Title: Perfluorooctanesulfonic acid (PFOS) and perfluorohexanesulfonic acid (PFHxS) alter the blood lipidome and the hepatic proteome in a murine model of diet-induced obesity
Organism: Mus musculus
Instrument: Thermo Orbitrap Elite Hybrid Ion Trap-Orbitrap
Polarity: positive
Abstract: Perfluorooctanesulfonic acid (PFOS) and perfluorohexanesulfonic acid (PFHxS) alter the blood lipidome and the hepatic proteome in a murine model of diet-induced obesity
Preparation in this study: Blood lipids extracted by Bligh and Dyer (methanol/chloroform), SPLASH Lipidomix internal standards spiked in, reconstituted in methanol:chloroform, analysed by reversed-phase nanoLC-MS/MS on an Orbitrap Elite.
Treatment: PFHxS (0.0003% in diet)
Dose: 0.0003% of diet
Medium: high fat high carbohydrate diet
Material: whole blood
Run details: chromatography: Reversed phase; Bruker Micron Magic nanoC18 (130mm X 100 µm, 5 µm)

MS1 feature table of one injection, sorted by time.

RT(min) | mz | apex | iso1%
35.10 | 697.451 | 9.1e2 | -
35.15 | 423.289 | 3.8e3 | -
35.15 | 643.255 | 1.8e3 | -
35.15 | 445.270 | 1.6e3 | -
35.15 | 682.919 | 1.3e3 | -
35.15 | 718.432 | 1.2e3 | -
35.15 | 531.349 | 8.5e2 | -
35.17 | 391.246 | 1.5e3 | -
35.17 | 703.295 | 1.2e3 | -
35.17 | 655.902 | 9.8e2 | -
35.17 | 732.964 | 8.7e2 | -
35.21 | 431.276 | 2.4e4 | 21
35.21 | 373.273 | 6.4e3 | -
35.21 | 398.066 | 3.4e3 | -
35.21 | 496.206 | 1.6e3 | -
35.21 | 528.232 | 1.2e3 | -
35.21 | 543.117 | 9.5e2 | -
35.21 | 631.191 | 9.4e2 | -
35.21 | 497.343 | 9.3e2 | -
35.27 | 998.286 | 3.9e3 | 86
35.27 | 427.059 | 1.8e3 | -
35.27 | 688.938 | 1.1e3 | -
35.32 | 533.096 | 2.1e4 | 28
35.32 | 551.107 | 5.1e3 | 31
35.32 | 573.088 | 3.3e3 | -
35.32 | 353.268 | 1.0e3 | -
35.32 | 568.190 | 8.7e2 | -
35.36 | 966.248 | 1.3e3 | -
35.36 | 372.310 | 9.6e2 | -
35.36 | 481.156 | 8.1e2 | -
35.36 | 614.385 | 8.0e2 | -
35.41 | 621.416 | 2.6e3 | -
35.41 | 616.461 | 1.4e3 | -
35.41 | 689.440 | 1.2e3 | -
35.41 | 508.281 | 1.2e3 | -
35.41 | 527.295 | 1.2e3 | -
35.41 | 546.487 | 1.1e3 | -
35.41 | 675.439 | 8.9e2 | -
35.41 | 1073.306 | 8.3e2 | -
35.45 | 389.171 | 1.6e3 | -
35.45 | 565.123 | 1.6e3 | -
35.45 | 393.188 | 8.7e2 | -
35.50 | 387.181 | 1.8e4 | 22
35.50 | 1004.242 | 1.7e3 | 93
35.50 | 641.258 | 1.6e3 | -
35.50 | 371.315 | 1.4e3 | -
35.50 | 476.181 | 1.3e3 | -
35.50 | 548.274 | 9.8e2 | -
35.50 | 461.950 | 8.6e2 | -
35.54 | 384.098 | 8.6e3 | 21
35.54 | 441.163 | 6.0e3 | -
35.54 | 387.321 | 2.6e3 | -
35.54 | 373.185 | 2.0e3 | -
35.54 | 490.107 | 1.3e3 | -
35.54 | 359.218 | 1.3e3 | -
35.54 | 710.951 | 1.1e3 | -
35.54 | 367.085 | 1.0e3 | -
35.54 | 354.726 | 9.5e2 | -
35.54 | 402.358 | 9.1e2 | -
35.54 | 474.039 | 8.3e2 | -
35.54 | 507.083 | 8.2e2 | -
35.56 | 575.103 | 9.4e3 | -
35.56 | 359.101 | 8.5e3 | -
35.56 | 395.168 | 2.2e3 | -
35.56 | 381.084 | 2.1e3 | -
35.56 | 371.276 | 1.2e3 | -
35.56 | 457.044 | 8.5e2 | -
35.56 | 655.314 | 7.9e2 | -
35.59 | 629.193 | 3.6e3 | -
35.59 | 401.341 | 2.2e3 | -
35.59 | 354.807 | 1.4e3 | -
35.59 | 354.627 | 1.0e3 | -
35.59 | 702.939 | 8.7e2 | -
35.64 | 494.191 | 3.5e3 | -
35.64 | 442.167 | 1.6e3 | -
35.64 | 443.112 | 1.3e3 | -
35.64 | 736.497 | 1.3e3 | -
35.64 | 355.464 | 9.3e2 | -
35.64 | 637.106 | 9.0e2 | -
35.64 | 1074.304 | 8.1e2 | -
35.69 | 576.104 | 3.5e3 | -
35.69 | 532.113 | 3.4e3 | -
35.69 | 523.132 | 1.0e3 | -
35.69 | 710.166 | 8.6e2 | -
35.69 | 382.100 | 8.1e2 | -
35.69 | 441.240 | 8.1e2 | -
35.74 | 448.186 | 2.7e3 | -
35.74 | 1003.241 | 1.6e3 | -
35.74 | 435.271 | 1.3e3 | -
35.74 | 375.251 | 1.3e3 | -
35.74 | 389.230 | 1.2e3 | -
35.78 | 515.281 | 1.1e3 | -
35.78 | 1146.324 | 9.9e2 | -
35.78 | 500.276 | 9.0e2 | -
35.78 | 493.312 | 8.4e2 | -
35.78 | 724.953 | 7.7e2 | -
35.83 | 429.217 | 2.9e3 | -
35.83 | 391.285 | 1.3e3 | -
35.86 | 405.166 | 5.7e3 | -
35.86 | 603.333 | 4.0e3 | -
35.86 | 647.359 | 3.9e3 | -
35.86 | 686.429 | 3.3e3 | -
35.86 | 642.403 | 2.2e3 | -
35.86 | 774.482 | 2.1e3 | -
35.86 | 669.402 | 1.6e3 | -
35.86 | 619.401 | 1.3e3 | -
35.86 | 1072.305 | 9.0e2 | -
35.86 | 757.554 | 7.8e2 | -
35.91 | 691.384 | 4.6e3 | 30
35.91 | 730.455 | 3.8e3 | -
35.91 | 735.411 | 3.6e3 | -
35.91 | 653.333 | 2.9e3 | 26
35.91 | 779.438 | 2.3e3 | -
35.91 | 697.359 | 2.1e3 | 35
35.91 | 423.228 | 2.0e3 | -
35.91 | 401.170 | 1.9e3 | -
35.91 | 719.404 | 1.8e3 | -
35.91 | 401.215 | 1.8e3 | -
35.91 | 445.240 | 1.7e3 | -
35.91 | 713.429 | 1.6e3 | -
35.91 | 625.377 | 1.4e3 | -
35.91 | 542.323 | 1.2e3 | -
35.91 | 636.899 | 1.1e3 | -
35.91 | 369.144 | 1.0e3 | -
35.91 | 433.256 | 1.0e3 | -
35.91 | 417.282 | 9.0e2 | -
35.91 | 355.322 | 8.4e2 | -
35.95 | 478.196 | 4.1e3 | -
35.95 | 351.121 | 3.4e3 | -
35.95 | 354.645 | 8.8e2 | -
35.95 | 400.021 | 8.4e2 | -
35.98 | 773.491 | 2.4e4 | 49
35.98 | 421.317 | 5.8e3 | -
35.98 | 431.261 | 2.2e3 | -
35.98 | 382.208 | 2.1e3 | -
35.98 | 528.198 | 1.7e3 | -
35.98 | 376.618 | 1.3e3 | -
35.98 | 477.379 | 1.3e3 | -
35.98 | 518.322 | 1.1e3 | -
36.05 | 414.215 | 1.1e4 | 19
36.05 | 768.536 | 1.1e4 | 42
36.05 | 358.247 | 7.1e3 | -
36.05 | 751.509 | 6.5e3 | 51
36.05 | 434.312 | 1.7e3 | -
36.05 | 449.348 | 1.7e3 | -
36.05 | 375.951 | 1.3e3 | -
36.05 | 547.344 | 8.2e2 | -
36.07 | 646.435 | 1.9e3 | -
36.07 | 690.460 | 1.5e3 | -
36.07 | 602.409 | 1.2e3 | -
36.09 | 367.188 | 2.2e3 | -
36.09 | 475.018 | 8.4e2 | -
36.13 | 350.988 | 8.3e3 | -
36.13 | 383.080 | 6.9e3 | -
36.13 | 379.237 | 4.6e3 | -
36.13 | 352.985 | 1.9e3 | -
36.13 | 478.292 | 1.6e3 | -
36.13 | 542.121 | 1.3e3 | -
36.13 | 627.243 | 9.6e2 | -
36.20 | 370.295 | 2.3e3 | -
36.20 | 678.477 | 1.5e3 | -
36.20 | 423.236 | 1.4e3 | -
36.20 | 369.123 | 1.2e3 | -
36.20 | 722.503 | 1.2e3 | -
36.20 | 703.295 | 1.1e3 | -
36.20 | 834.237 | 1.0e3 | -
36.20 | 1073.307 | 9.8e2 | -
36.20 | 358.281 | 9.4e2 | -
36.20 | 460.281 | 9.4e2 | -
36.24 | 399.021 | 5.2e3 | -
36.24 | 419.277 | 2.6e3 | -
36.24 | 679.458 | 1.9e3 | -
36.24 | 634.450 | 1.7e3 | -
36.24 | 463.302 | 1.5e3 | -
36.24 | 583.252 | 1.5e3 | -
36.24 | 683.433 | 1.1e3 | -
36.24 | 688.938 | 1.0e3 | 87
36.24 | 636.422 | 9.0e2 | -
36.24 | 407.241 | 8.5e2 | -
36.24 | 575.375 | 8.5e2 | -
36.24 | 567.067 | 8.4e2 | -
36.24 | 365.135 | 7.9e2 | -
36.29 | 393.298 | 6.6e3 | 19
36.29 | 489.112 | 2.4e3 | -
36.29 | 383.243 | 1.6e3 | -
36.29 | 355.555 | 9.5e2 | -
36.29 | 631.191 | 9.4e2 | -
36.29 | 1072.305 | 8.7e2 | -
36.33 | 360.066 | 2.0e3 | -
36.33 | 373.219 | 1.9e3 | -
36.33 | 355.521 | 1.1e3 | -
36.33 | 719.404 | 9.9e2 | -
36.33 | 810.556 | 8.3e2 | -
36.33 | 449.096 | 8.2e2 | -
36.33 | 426.291 | 8.1e2 | -
36.35 | 623.154 | 3.2e3 | -
36.35 | 401.055 | 1.2e3 | -
36.35 | 551.354 | 1.2e3 | -
36.35 | 724.952 | 1.2e3 | -
36.35 | 382.101 | 9.4e2 | -
36.35 | 507.102 | 9.0e2 | -
36.35 | 359.218 | 8.8e2 | -
36.40 | 423.141 | 5.5e3 | -
36.40 | 379.085 | 1.5e3 | -
36.40 | 481.261 | 8.2e2 | -
36.40 | 731.604 | 8.1e2 | -
36.45 | 513.229 | 2.3e4 | -
36.45 | 423.199 | 1.4e3 | -
36.45 | 507.328 | 1.3e3 | -
36.45 | 590.424 | 1.3e3 | -
36.45 | 537.338 | 1.1e3 | -
36.52 | 352.083 | 3.5e3 | -
36.52 | 399.272 | 1.5e3 | -
36.56 | 461.212 | 1.7e4 | -
36.56 | 367.331 | 4.1e3 | -
36.56 | 397.222 | 2.0e3 | -
36.71 | 431.191 | 3.2e3 | -
36.71 | 363.289 | 1.3e3 | -
36.76 | 367.209 | 3.0e3 | -
36.76 | 523.132 | 1.3e3 | -
36.82 | 400.248 | 6.4e3 | -
36.82 | 395.352 | 1.4e3 | -
36.85 | 473.039 | 7.5e3 | 29
36.85 | 376.395 | 6.2e3 | 29
36.85 | 387.272 | 6.2e3 | -
36.85 | 605.549 | 5.0e3 | 44
36.85 | 570.545 | 3.6e3 | 36
36.85 | 790.557 | 3.4e3 | 54
36.85 | 475.054 | 2.2e3 | -
36.85 | 543.098 | 1.9e3 | -
36.85 | 449.287 | 1.8e3 | -
36.85 | 354.609 | 1.8e3 | -
36.85 | 377.230 | 1.8e3 | -
36.85 | 832.238 | 1.6e3 | -
36.85 | 365.230 | 1.6e3 | -
36.85 | 558.170 | 1.6e3 | -
36.85 | 501.077 | 1.5e3 | -
36.85 | 406.350 | 1.5e3 | -
36.85 | 355.543 | 1.3e3 | -
36.85 | 587.326 | 1.3e3 | -
36.85 | 455.349 | 1.2e3 | -
36.85 | 719.404 | 1.0e3 | -
36.85 | 515.086 | 9.0e2 | -
36.85 | 458.099 | 8.9e2 | -
36.92 | 373.255 | 2.4e4 | -
36.92 | 381.280 | 1.7e4 | -
36.92 | 417.282 | 1.3e4 | -
36.92 | 537.149 | 9.5e3 | 39
36.92 | 529.138 | 5.1e3 | 45
36.92 | 496.339 | 4.8e3 | 26
36.92 | 478.329 | 4.6e3 | 29
36.92 | 659.285 | 4.6e3 | 39
36.92 | 783.570 | 4.1e3 | -
36.92 | 1112.287 | 4.0e3 | -
36.92 | 547.058 | 3.9e3 | -
36.92 | 480.157 | 3.9e3 | -
36.92 | 780.549 | 3.8e3 | 43
36.92 | 581.241 | 3.8e3 | -
36.92 | 756.550 | 3.5e3 | -
36.92 | 401.341 | 3.4e3 | 34
36.92 | 464.282 | 3.3e3 | -
36.92 | 367.300 | 3.2e3 | -
36.92 | 736.574 | 3.1e3 | -
36.92 | 524.369 | 3.1e3 | -
36.92 | 354.807 | 2.5e3 | -
36.92 | 379.122 | 2.5e3 | -
36.92 | 1148.323 | 2.5e3 | -
36.92 | 522.354 | 2.4e3 | -
36.92 | 425.110 | 2.3e3 | -
36.92 | 387.289 | 2.1e3 | -
36.92 | 703.572 | 1.9e3 | -
36.92 | 738.645 | 1.9e3 | -
36.92 | 577.517 | 1.9e3 | -
36.92 | 355.334 | 1.9e3 | -
36.92 | 506.359 | 1.8e3 | -
36.92 | 385.178 | 1.7e3 | -
36.92 | 385.293 | 1.6e3 | -
36.92 | 548.273 | 1.6e3 | -
36.92 | 485.360 | 1.6e3 | -
36.92 | 544.105 | 1.6e3 | -
36.92 | 1152.281 | 1.6e3 | 82
36.92 | 391.246 | 1.6e3 | -
36.92 | 812.541 | 1.6e3 | -
36.92 | 353.267 | 1.5e3 | -
36.92 | 812.609 | 1.4e3 | -
36.92 | 1037.269 | 1.4e3 | 96
36.92 | 389.305 | 1.4e3 | -
36.92 | 395.117 | 1.3e3 | -
36.92 | 834.599 | 1.3e3 | -
36.92 | 396.062 | 1.3e3 | -
36.92 | 689.440 | 1.2e3 | -
36.92 | 595.380 | 1.2e3 | -
36.92 | 523.114 | 1.2e3 | -
36.92 | 507.102 | 1.2e3 | -
36.92 | 701.558 | 1.2e3 | -
36.92 | 403.018 | 1.2e3 | -
36.92 | 639.407 | 1.2e3 | -
36.92 | 389.230 | 1.2e3 | -
36.92 | 567.067 | 1.2e3 | -
36.92 | 443.083 | 1.0e3 | -
36.92 | 379.246 | 9.9e2 | -
36.92 | 763.593 | 9.8e2 | -
36.98 | 417.017 | 3.3e3 | 45
36.98 | 614.159 | 1.6e3 | -
36.98 | 706.536 | 1.5e3 | -
36.98 | 409.329 | 1.4e3 | -
36.98 | 637.146 | 1.4e3 | -
36.98 | 355.465 | 1.2e3 | -
36.98 | 456.120 | 1.1e3 | -
37.14 | 399.123 | 1.4e4 | 25
37.19 | 637.303 | 1.7e4 | 33
37.19 | 431.069 | 1.1e4 | -
37.19 | 782.567 | 1.1e4 | -
37.19 | 399.058 | 9.9e3 | 22
37.19 | 397.078 | 8.9e3 | 19
37.19 | 395.063 | 6.3e3 | -
37.19 | 365.284 | 5.0e3 | -
37.19 | 382.283 | 4.0e3 | -
37.19 | 383.295 | 2.7e3 | -
37.19 | 457.044 | 2.4e3 | -
37.19 | 1146.324 | 2.3e3 | 103
37.19 | 453.209 | 2.1e3 | -
37.19 | 439.088 | 1.9e3 | -
37.19 | 401.288 | 1.9e3 | -
37.19 | 1149.323 | 1.8e3 | -
37.19 | 622.406 | 1.8e3 | -
37.19 | 811.667 | 1.8e3 | -
37.19 | 569.383 | 1.7e3 | -
37.19 | 1151.280 | 1.6e3 | -
37.19 | 582.245 | 1.6e3 | -
37.19 | 354.337 | 1.6e3 | -
37.19 | 681.440 | 1.5e3 | -
37.19 | 757.554 | 1.5e3 | -
37.19 | 700.453 | 1.5e3 | -
37.19 | 355.468 | 1.5e3 | -
37.19 | 603.533 | 1.5e3 | -
37.19 | 354.645 | 1.5e3 | -
37.19 | 636.422 | 1.5e3 | -
37.19 | 459.024 | 1.5e3 | -
37.19 | 375.214 | 1.5e3 | -
37.19 | 415.357 | 1.5e3 | -
37.19 | 722.444 | 1.4e3 | -
37.19 | 355.434 | 1.4e3 | -
37.19 | 663.427 | 1.3e3 | -
37.19 | 775.602 | 1.3e3 | -
37.19 | 874.575 | 1.3e3 | -
37.19 | 423.148 | 1.2e3 | -
37.19 | 619.134 | 1.2e3 | -
37.19 | 669.173 | 1.1e3 | -
37.27 | 581.365 | 1.3e3 | -
37.27 | 429.319 | 1.3e3 | -
37.27 | 816.573 | 1.1e3 | -
37.27 | 605.136 | 1.1e3 | -
37.27 | 369.124 | 1.1e3 | -
37.27 | 382.101 | 9.7e2 | -
37.32 | 369.261 | 2.3e3 | -
37.35 | 389.251 | 4.6e3 | -
37.35 | 363.250 | 7.8e2 | -
37.40 | 407.147 | 3.3e3 | -
37.40 | 525.179 | 1.3e3 | -
37.40 | 354.709 | 9.3e2 | -
37.44 | 374.326 | 1.5e3 | -
37.44 | 354.607 | 1.1e3 | -
37.44 | 397.117 | 8.4e2 | -
37.46 | 409.133 | 1.0e3 | -
37.46 | 354.657 | 1.0e3 | -
37.48 | 354.632 | 1.1e3 | -
37.48 | 370.085 | 9.2e2 | -
37.54 | 353.041 | 4.2e3 | -
37.54 | 374.102 | 3.6e3 | -
37.54 | 467.032 | 1.1e3 | -
37.59 | 372.310 | 4.9e3 | 26
37.59 | 369.145 | 2.1e3 | -
37.59 | 399.046 | 1.6e3 | -
37.59 | 456.119 | 1.1e3 | -
37.63 | 369.337 | 1.7e3 | -
37.63 | 427.089 | 1.5e3 | -
37.63 | 354.705 | 9.0e2 | -
37.66 | 401.171 | 4.2e3 | -
37.66 | 455.179 | 1.2e3 | -
37.66 | 663.427 | 1.0e3 | -
37.66 | 619.134 | 9.7e2 | -
37.66 | 789.618 | 8.2e2 | -
37.71 | 415.357 | 1.1e3 | -
37.71 | 354.347 | 1.0e3 | -
37.77 | 357.278 | 2.5e4 | 22
37.77 | 415.282 | 1.3e4 | -
37.77 | 704.192 | 1.3e3 | -
37.82 | 685.303 | 8.4e3 | -
37.82 | 367.245 | 1.9e3 | -
37.82 | 480.308 | 1.8e3 | -
37.82 | 367.085 | 1.0e3 | -
37.82 | 354.664 | 9.1e2 | -
37.87 | 732.552 | 5.1e3 | -
37.87 | 720.588 | 4.5e3 | 46
37.87 | 398.327 | 4.4e3 | -
37.87 | 1185.306 | 4.4e3 | -
37.87 | 639.087 | 3.5e3 | 35
37.87 | 631.352 | 3.4e3 | -
37.87 | 812.608 | 3.1e3 | 36
